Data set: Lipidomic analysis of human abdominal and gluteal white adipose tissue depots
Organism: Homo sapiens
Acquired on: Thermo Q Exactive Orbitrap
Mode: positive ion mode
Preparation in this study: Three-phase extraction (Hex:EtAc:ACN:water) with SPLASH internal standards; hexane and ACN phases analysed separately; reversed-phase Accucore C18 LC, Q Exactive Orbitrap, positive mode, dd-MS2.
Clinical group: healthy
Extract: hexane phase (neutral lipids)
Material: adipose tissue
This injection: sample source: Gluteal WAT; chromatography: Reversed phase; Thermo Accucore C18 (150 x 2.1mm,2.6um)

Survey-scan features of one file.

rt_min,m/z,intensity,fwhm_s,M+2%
20.20,279.233,4.4e5,26,-
20.20,311.222,4.1e5,24,-
20.20,638.572,3.9e5,18,-
20.20,327.078,3.6e5,18,-
20.20,293.212,3.5e5,21,-
20.20,368.425,3.3e5,18,-
20.20,424.365,2.9e5,16,-
20.24,916.797,8.8e5,18,-
20.33,854.766,1.2e6,10,-
20.37,873.940,1.0e6,13,-
20.37,859.910,7.9e5,34,-
20.37,940.827,7.5e5,26,-
20.37,339.290,4.6e5,31,-
20.63,873.959,7.9e5,21,-
20.68,805.729,1.1e6,21,-
20.68,818.724,8.1e5,44,-
20.72,874.624,1.5e6,21,-
20.72,263.238,7.6e5,21,-
20.76,843.688,1.1e6,23,-
20.76,830.762,1.0e6,37,-
20.76,874.475,1.0e6,16,-
20.85,848.640,1.5e6,13,-
20.85,804.748,1.2e6,23,-
20.89,552.412,5.6e5,34,-
20.94,958.793,8.7e5,23,-
20.94,468.391,3.5e5,34,-
20.98,921.727,8.9e5,26,-
20.98,817.671,8.0e5,13,-
20.98,973.747,4.9e5,18,-
21.02,808.769,8.5e5,18,-
21.02,516.428,8.1e5,47,-
21.02,964.835,5.1e5,13,-
21.02,281.248,3.0e5,16,-
21.07,884.808,1.5e6,21,-
21.07,947.735,9.5e5,24,-
21.07,327.254,3.8e5,24,-
21.11,663.455,7.0e5,39,-
21.11,452.323,5.8e5,45,-
21.11,535.510,5.6e5,16,-
21.11,284.332,2.8e5,31,-
21.16,794.725,1.2e6,50,-
21.16,418.244,1.1e6,37,-
21.16,818.762,9.0e5,13,-
21.16,312.363,5.7e5,42,-
21.16,279.233,5.0e5,26,-
21.16,482.406,4.7e5,26,-
21.16,640.465,4.2e5,21,-
21.16,447.279,3.4e5,16,-
21.20,326.379,1.2e6,34,-
21.20,957.789,1.1e6,26,-
21.20,910.731,9.7e5,21,-
21.20,844.776,8.1e5,21,-
21.20,591.535,7.0e5,24,-
21.20,371.317,5.8e5,13,-
21.20,488.396,5.0e5,29,-
21.20,577.449,3.4e5,18,-
21.20,394.354,3.1e5,13,-
21.24,612.557,6.7e5,18,-
21.24,272.259,6.1e5,10,-
21.24,596.438,6.0e5,44,-
21.24,474.308,4.9e5,13,-
21.24,792.708,4.8e5,21,-
21.24,766.694,4.2e5,16,-
21.24,526.433,3.9e5,29,-
21.24,293.212,3.5e5,21,-
21.29,297.243,6.2e5,18,-
21.29,355.285,4.1e5,37,-
21.29,311.222,4.0e5,31,-
21.37,603.453,7.9e5,21,-
21.46,603.482,4.7e5,26,-
21.59,877.971,1.1e6,13,-
21.59,877.995,7.7e5,21,-
21.68,877.016,8.9e5,21,-
21.68,876.539,7.6e5,18,-
21.72,876.491,1.1e6,16,-
21.72,339.290,7.3e5,692,-
21.77,851.064,8.0e5,18,-
21.81,834.761,1.3e6,10,-
21.81,601.520,9.8e5,24,-
21.81,922.841,4.2e5,29,-
21.90,893.758,5.2e5,13,-
21.94,933.789,1.4e6,26,-
21.94,923.731,1.2e6,23,-
21.94,940.833,1.1e6,37,-
21.94,925.743,4.4e5,23,-
21.99,949.745,1.3e6,21,-
22.03,580.539,7.2e5,18,-
22.03,899.735,6.0e5,29,-
22.03,817.766,5.8e5,21,-
22.03,565.568,2.5e5,31,-
22.07,821.744,1.1e6,478,-
22.07,924.736,6.4e5,29,-
22.07,424.364,4.4e5,37,-
22.07,840.754,4.3e5,21,-
22.07,577.451,4.1e5,18,-
22.07,766.694,4.0e5,29,-
22.07,924.798,3.9e5,23,-
22.07,618.555,2.9e5,18,-
22.07,536.513,2.0e5,13,-
22.12,780.745,9.9e5,13,-
